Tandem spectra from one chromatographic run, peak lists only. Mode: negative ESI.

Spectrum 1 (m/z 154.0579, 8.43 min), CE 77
strong (>30%): 48.000
medium (5-30%): 63.908 90.965 122.115

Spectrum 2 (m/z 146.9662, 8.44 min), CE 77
strong (>30%): 61.988
weak (<5%): 45.994

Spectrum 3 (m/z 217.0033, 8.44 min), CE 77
strong (>30%): 59.014
medium (5-30%): 174.993 217.004
weak (<5%): 208.082

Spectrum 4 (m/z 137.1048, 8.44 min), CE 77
strong (>30%): 137.105
medium (5-30%): 69.047 93.046

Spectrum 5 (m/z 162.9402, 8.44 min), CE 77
strong (>30%): 61.988
medium (5-30%): 68.604 82.139 90.275 106.295 118.993 149.737

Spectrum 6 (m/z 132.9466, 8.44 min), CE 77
strong (>30%): 46.229 53.031 75.417

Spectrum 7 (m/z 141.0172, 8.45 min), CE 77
strong (>30%): 59.014

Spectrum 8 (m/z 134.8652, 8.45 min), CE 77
strong (>30%): 134.866
weak (<5%): 42.012 63.981 92.026 99.927

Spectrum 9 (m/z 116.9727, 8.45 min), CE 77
strong (>30%): 73.030
medium (5-30%): 99.009
weak (<5%): 69.977 99.926

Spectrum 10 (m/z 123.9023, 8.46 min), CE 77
strong (>30%): 123.902
medium (5-30%): 48.491 59.102 68.473

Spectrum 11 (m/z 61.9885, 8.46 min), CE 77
strong (>30%): 61.988
medium (5-30%): 45.994

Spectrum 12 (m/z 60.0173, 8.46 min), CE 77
strong (>30%): 60.017

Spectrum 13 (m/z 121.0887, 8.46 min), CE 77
strong (>30%): 121.089
medium (5-30%): 43.673

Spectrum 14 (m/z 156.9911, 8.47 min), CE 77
strong (>30%): 59.014

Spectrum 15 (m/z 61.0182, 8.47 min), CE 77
strong (>30%): 61.018

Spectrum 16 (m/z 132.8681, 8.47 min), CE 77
strong (>30%): 132.868
weak (<5%): 42.005 45.015

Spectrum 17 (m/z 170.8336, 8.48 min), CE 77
strong (>30%): 170.834
medium (5-30%): 73.779
weak (<5%): 61.572 75.844 157.444

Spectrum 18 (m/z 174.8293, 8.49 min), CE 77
strong (>30%): 174.828
medium (5-30%): 43.665 46.116 83.034

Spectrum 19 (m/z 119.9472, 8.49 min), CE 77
strong (>30%): 61.988
medium (5-30%): 45.233 86.327
weak (<5%): 81.500

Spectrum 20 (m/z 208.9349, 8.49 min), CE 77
strong (>30%): 47.078 60.277 102.556 186.638

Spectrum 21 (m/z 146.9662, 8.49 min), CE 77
strong (>30%): 61.989
weak (<5%): 45.994

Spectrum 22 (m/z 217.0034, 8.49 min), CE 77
strong (>30%): 59.014
medium (5-30%): 174.993 217.004
weak (<5%): 132.982

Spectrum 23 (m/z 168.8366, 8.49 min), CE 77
strong (>30%): 168.837
medium (5-30%): 42.117 86.775 95.440 106.221 109.174

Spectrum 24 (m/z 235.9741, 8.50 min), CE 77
strong (>30%): 59.014
medium (5-30%): 50.707 50.966 53.235 81.570 99.655 114.791 172.547

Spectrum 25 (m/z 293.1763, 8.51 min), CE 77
strong (>30%): 220.146 221.155 236.106
medium (5-30%): 106.064 113.009 192.117 275.343

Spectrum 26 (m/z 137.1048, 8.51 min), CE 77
strong (>30%): 137.105
medium (5-30%): 93.114 94.981 99.926

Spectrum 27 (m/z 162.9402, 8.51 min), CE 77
strong (>30%): 61.989
medium (5-30%): 40.907 45.706 70.071 111.668 139.610

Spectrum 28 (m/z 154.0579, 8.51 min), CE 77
strong (>30%): 48.000
medium (5-30%): 43.998 49.117 52.188 56.479

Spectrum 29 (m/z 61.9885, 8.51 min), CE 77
strong (>30%): 61.989
medium (5-30%): 45.994

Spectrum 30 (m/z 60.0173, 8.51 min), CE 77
strong (>30%): 60.017

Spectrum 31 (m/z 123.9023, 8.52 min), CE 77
strong (>30%): 123.902
medium (5-30%): 43.745 58.557 63.485 90.394

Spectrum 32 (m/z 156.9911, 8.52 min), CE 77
strong (>30%): 59.014

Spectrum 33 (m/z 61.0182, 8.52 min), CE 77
strong (>30%): 61.018

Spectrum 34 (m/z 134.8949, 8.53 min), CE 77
strong (>30%): 134.895
medium (5-30%): 92.026 99.926
weak (<5%): 91.118

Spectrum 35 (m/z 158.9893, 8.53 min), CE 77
strong (>30%): 59.014 114.950 116.929
medium (5-30%): 99.927

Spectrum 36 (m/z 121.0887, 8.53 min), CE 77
strong (>30%): 121.089
medium (5-30%): 54.611 56.430 56.647 109.810 115.360

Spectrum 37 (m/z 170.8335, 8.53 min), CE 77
strong (>30%): 170.834
weak (<5%): 47.214 47.289 51.777 52.250 72.458 86.539 144.211

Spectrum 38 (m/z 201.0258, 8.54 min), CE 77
strong (>30%): 59.014
medium (5-30%): 157.037 201.026

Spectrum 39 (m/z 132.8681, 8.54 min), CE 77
strong (>30%): 132.868
weak (<5%): 40.528 47.721 52.889 59.014 78.405 91.182 105.250 114.516

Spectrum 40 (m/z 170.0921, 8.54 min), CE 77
strong (>30%): 72.009 131.038 134.866 153.066 170.092

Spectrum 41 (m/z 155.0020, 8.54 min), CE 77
strong (>30%): 43.624 49.926 61.377

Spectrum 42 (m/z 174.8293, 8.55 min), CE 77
strong (>30%): 174.829
medium (5-30%): 66.432 169.854

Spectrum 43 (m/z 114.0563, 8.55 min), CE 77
strong (>30%): 114.056

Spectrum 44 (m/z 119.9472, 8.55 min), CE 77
strong (>30%): 61.989
medium (5-30%): 56.919

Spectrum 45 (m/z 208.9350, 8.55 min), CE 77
strong (>30%): 90.533 109.135

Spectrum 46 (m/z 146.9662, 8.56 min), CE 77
strong (>30%): 61.989
weak (<5%): 45.994

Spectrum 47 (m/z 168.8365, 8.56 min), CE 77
strong (>30%): 168.837
medium (5-30%): 42.617 47.849 99.849 122.678
weak (<5%): 62.421 62.464 73.515

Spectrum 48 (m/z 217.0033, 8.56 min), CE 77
strong (>30%): 59.014 174.993
medium (5-30%): 217.002

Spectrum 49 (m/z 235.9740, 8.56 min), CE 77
strong (>30%): 59.014
medium (5-30%): 61.029 74.831 89.480 94.188 185.625 212.709 224.811

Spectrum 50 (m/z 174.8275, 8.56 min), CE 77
strong (>30%): 174.828
medium (5-30%): 57.332 57.802 64.003 89.168 107.267

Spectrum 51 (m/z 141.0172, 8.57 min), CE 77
strong (>30%): 59.014

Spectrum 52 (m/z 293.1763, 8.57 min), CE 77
strong (>30%): 220.148 221.155 236.105
medium (5-30%): 71.014 84.047 84.904 193.984 216.212

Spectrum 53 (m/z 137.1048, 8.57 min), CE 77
strong (>30%): 137.105
medium (5-30%): 94.981 99.926
weak (<5%): 50.950 59.037 93.046

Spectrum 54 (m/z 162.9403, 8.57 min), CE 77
strong (>30%): 61.988
medium (5-30%): 123.008 140.999

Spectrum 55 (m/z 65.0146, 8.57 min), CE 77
strong (>30%): 65.015
medium (5-30%): 51.509

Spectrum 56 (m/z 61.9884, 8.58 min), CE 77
strong (>30%): 61.988
medium (5-30%): 45.994

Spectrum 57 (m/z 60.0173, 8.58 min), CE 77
strong (>30%): 60.017

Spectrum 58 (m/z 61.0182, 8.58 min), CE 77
strong (>30%): 61.018
weak (<5%): 52.907

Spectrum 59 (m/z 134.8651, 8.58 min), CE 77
strong (>30%): 134.866
medium (5-30%): 99.926
weak (<5%): 59.018

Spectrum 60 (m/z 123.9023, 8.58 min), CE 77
strong (>30%): 123.902
medium (5-30%): 40.983 97.018 99.948

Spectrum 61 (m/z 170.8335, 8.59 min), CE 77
strong (>30%): 170.834
weak (<5%): 63.877 71.377 81.894

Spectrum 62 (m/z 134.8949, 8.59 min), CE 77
strong (>30%): 134.895
medium (5-30%): 99.926
weak (<5%): 92.026

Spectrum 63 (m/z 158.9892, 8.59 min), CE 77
strong (>30%): 59.014 116.929
medium (5-30%): 99.926 114.920 114.950

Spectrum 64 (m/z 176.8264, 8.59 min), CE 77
strong (>30%): 40.751 176.827
medium (5-30%): 43.222 48.362 50.314 90.621 95.634 104.101 111.646 128.140 135.211

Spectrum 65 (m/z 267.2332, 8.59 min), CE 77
strong (>30%): 267.232
medium (5-30%): 59.014 84.945 114.022 148.896 156.911 208.149

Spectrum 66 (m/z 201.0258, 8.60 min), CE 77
strong (>30%): 59.014
medium (5-30%): 157.036 201.026

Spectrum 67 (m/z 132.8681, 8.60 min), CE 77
strong (>30%): 132.868
weak (<5%): 41.164 54.635 56.513 57.505

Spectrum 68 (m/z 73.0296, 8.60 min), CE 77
strong (>30%): 73.030
medium (5-30%): 68.842

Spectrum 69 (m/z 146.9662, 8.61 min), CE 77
strong (>30%): 61.988
weak (<5%): 45.993

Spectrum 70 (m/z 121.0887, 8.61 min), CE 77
strong (>30%): 121.089
medium (5-30%): 59.212 76.528

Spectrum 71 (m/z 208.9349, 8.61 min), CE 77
strong (>30%): 91.331 99.563 145.521 152.883 159.223 172.473 189.242

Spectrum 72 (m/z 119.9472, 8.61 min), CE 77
strong (>30%): 61.988
medium (5-30%): 45.993 46.916 77.073

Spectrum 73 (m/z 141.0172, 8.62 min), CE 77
strong (>30%): 59.014

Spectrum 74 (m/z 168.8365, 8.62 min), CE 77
strong (>30%): 168.837
weak (<5%): 54.948 55.672 56.197 69.302 114.915

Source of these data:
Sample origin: Escherichia coli
MS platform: Thermo Orbitrap Exploris 240
This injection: dose: 4x MIC; material: bacterial cell pellet; time: 4 h; strain: clinical isolate
Project: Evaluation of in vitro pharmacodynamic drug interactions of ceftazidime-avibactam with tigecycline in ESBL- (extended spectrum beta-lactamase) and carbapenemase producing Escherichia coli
